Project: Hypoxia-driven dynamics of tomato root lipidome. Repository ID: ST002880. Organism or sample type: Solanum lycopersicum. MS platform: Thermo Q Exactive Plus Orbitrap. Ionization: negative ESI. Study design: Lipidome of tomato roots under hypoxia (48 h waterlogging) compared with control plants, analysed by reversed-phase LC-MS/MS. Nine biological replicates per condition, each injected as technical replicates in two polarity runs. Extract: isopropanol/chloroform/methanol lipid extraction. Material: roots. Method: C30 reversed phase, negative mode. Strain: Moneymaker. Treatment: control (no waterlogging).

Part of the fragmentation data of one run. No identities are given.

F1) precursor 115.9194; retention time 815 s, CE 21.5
**moderate, 10-40%** 99.9244
**major, above 40% of base peak** 115.9193

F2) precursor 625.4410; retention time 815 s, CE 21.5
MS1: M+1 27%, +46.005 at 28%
**minor, below 10%** 597.4457; 147.0548; 389.2267; 253.2173; 594.6531; 280.7894; 215.9663; 454.8299; 179.0628; 111.1210; 130.1120; 152.0247
**moderate, 10-40%** 163.0325
**major, above 40% of base peak** 625.4411

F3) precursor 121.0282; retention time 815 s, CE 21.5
**minor, below 10%** 94.0284; 82.0905
**major, above 40% of base peak** 121.0282

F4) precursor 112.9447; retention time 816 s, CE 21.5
**major, above 40% of base peak** 68.9943

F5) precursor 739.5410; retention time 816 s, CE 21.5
**minor, below 10%** 377.2102; 152.9948; 469.2590; 477.2862; 451.2489
**moderate, 10-40%** 279.2328; 241.2169; 280.2364; 288.2929; 112.9842; 163.0323
**major, above 40% of base peak** 739.5387; 287.2863

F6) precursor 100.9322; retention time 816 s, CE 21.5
**minor, below 10%** 100.8990
**moderate, 10-40%** 100.9247; 99.9244
**major, above 40% of base peak** 100.9322

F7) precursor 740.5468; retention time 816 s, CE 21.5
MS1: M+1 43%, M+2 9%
**minor, below 10%** 152.9948; 377.2102; 469.2581
**moderate, 10-40%** 241.2171
**major, above 40% of base peak** 740.5469; 288.2927

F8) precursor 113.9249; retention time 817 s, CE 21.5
**minor, below 10%** 59.0487
**moderate, 10-40%** 68.9943; 69.9976; 97.9299
**major, above 40% of base peak** 113.9249

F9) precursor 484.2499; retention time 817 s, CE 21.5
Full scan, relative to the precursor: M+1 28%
**minor, below 10%** 50.0685; 210.9552; 208.9386
**moderate, 10-40%** 158.9746; 100.9322
**major, above 40% of base peak** 439.2516; 99.9242; 115.9195; 144.9222

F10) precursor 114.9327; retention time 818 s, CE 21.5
**moderate, 10-40%** 68.9942; 97.9299
**major, above 40% of base peak** 114.9327; 99.9243

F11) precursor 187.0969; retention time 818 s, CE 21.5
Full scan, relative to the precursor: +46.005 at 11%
**minor, below 10%** 99.9245; 116.9268; 169.0869; 126.0997; 142.8876; 59.0123; 59.8977
**moderate, 10-40%** 159.8930; 158.8922; 143.8976; 142.8969
**major, above 40% of base peak** 187.0969; 125.0959

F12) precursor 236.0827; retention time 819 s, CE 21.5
**minor, below 10%** 133.9764; 109.9407
**moderate, 10-40%** 103.9188; 174.0081; 91.9300; 236.0836
**major, above 40% of base peak** 178.0400; 176.0244

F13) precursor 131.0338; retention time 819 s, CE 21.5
**minor, below 10%** 85.0643; 131.0337
**moderate, 10-40%** 99.9242; 87.0436
**major, above 40% of base peak** 113.9248

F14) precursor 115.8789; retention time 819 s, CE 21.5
**minor, below 10%** 115.8822
**moderate, 10-40%** 71.0124
**major, above 40% of base peak** 99.9244

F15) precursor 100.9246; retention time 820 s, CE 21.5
**minor, below 10%** 100.9665; 100.9013
**moderate, 10-40%** 99.9243; 100.9246
**major, above 40% of base peak** 100.9321

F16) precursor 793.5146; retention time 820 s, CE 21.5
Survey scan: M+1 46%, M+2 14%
**minor, below 10%** 219.0598; 218.9694; 163.0322; 751.5229; 218.9876; 451.6884; 373.1110; 71.0504; 551.9467; 390.9585
**major, above 40% of base peak** 793.5143

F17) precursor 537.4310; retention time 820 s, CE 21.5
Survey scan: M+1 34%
**minor, below 10%** 479.8169; 480.3636; 481.3837; 73.8952; 92.0598
**major, above 40% of base peak** 537.4319

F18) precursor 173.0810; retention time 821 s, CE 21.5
**minor, below 10%** 100.9325; 129.8783; 117.8453; 93.9834
**moderate, 10-40%** 116.9271; 115.9192; 99.9245; 59.0123
**major, above 40% of base peak** 173.0810; 111.0803

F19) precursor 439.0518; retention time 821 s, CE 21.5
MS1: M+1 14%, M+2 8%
**minor, below 10%** 219.0162; 68.9941; 83.0487; 163.0325; 116.9270
**major, above 40% of base peak** 325.0588; 112.9842

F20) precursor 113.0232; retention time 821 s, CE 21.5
**major, above 40% of base peak** 68.9943

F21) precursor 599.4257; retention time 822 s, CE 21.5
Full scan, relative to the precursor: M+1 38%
**minor, below 10%** 147.0542; 164.0348; 571.7611; 165.0300; 382.6883; 53.9534
**moderate, 10-40%** 163.0324; 571.4285
**major, above 40% of base peak** 599.4248

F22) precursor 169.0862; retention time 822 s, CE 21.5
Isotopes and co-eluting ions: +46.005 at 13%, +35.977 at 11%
**minor, below 10%** 138.0374; 135.8937
**moderate, 10-40%** 125.0597
**major, above 40% of base peak** 125.0960; 169.0860

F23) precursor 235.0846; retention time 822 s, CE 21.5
**moderate, 10-40%** 128.9845; 103.9188; 173.0112; 102.9322; 155.0568; 178.0401
**major, above 40% of base peak** 70.0282; 70.0326; 145.0156; 146.9585; 90.9321

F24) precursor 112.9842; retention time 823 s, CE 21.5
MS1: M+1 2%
**minor, below 10%** 112.9842
**major, above 40% of base peak** 68.9942

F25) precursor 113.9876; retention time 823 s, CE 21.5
**moderate, 10-40%** 97.9299; 113.9878
**major, above 40% of base peak** 68.9943; 69.9976

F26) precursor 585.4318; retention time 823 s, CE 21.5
**minor, below 10%** 287.1225; 65.0468; 65.0434; 162.0252; 261.2237
**moderate, 10-40%** 65.0495; 147.0551
**major, above 40% of base peak** 163.0327; 557.4142

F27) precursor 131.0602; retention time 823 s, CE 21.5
**moderate, 10-40%** 99.9244; 87.0437
**major, above 40% of base peak** 131.0604; 68.9196; 113.9249

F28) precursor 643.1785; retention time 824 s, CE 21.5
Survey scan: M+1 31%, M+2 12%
**moderate, 10-40%** 100.9322
**major, above 40% of base peak** 158.9745; 68.9601; 115.9194

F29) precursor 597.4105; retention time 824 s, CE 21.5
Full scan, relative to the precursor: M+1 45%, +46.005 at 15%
**minor, below 10%** 68.9322; 115.9192; 162.0244; 147.0550; 100.9319
**moderate, 10-40%** 68.9280; 245.0753; 158.9747; 569.4150; 579.3972
**major, above 40% of base peak** 597.4091; 163.0325

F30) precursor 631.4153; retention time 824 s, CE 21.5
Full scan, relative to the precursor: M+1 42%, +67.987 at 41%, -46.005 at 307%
**moderate, 10-40%** 112.9846; 385.8229; 263.8102; 265.1356; 86.0958; 122.9857; 61.9113; 57.9588
**major, above 40% of base peak** 585.4116
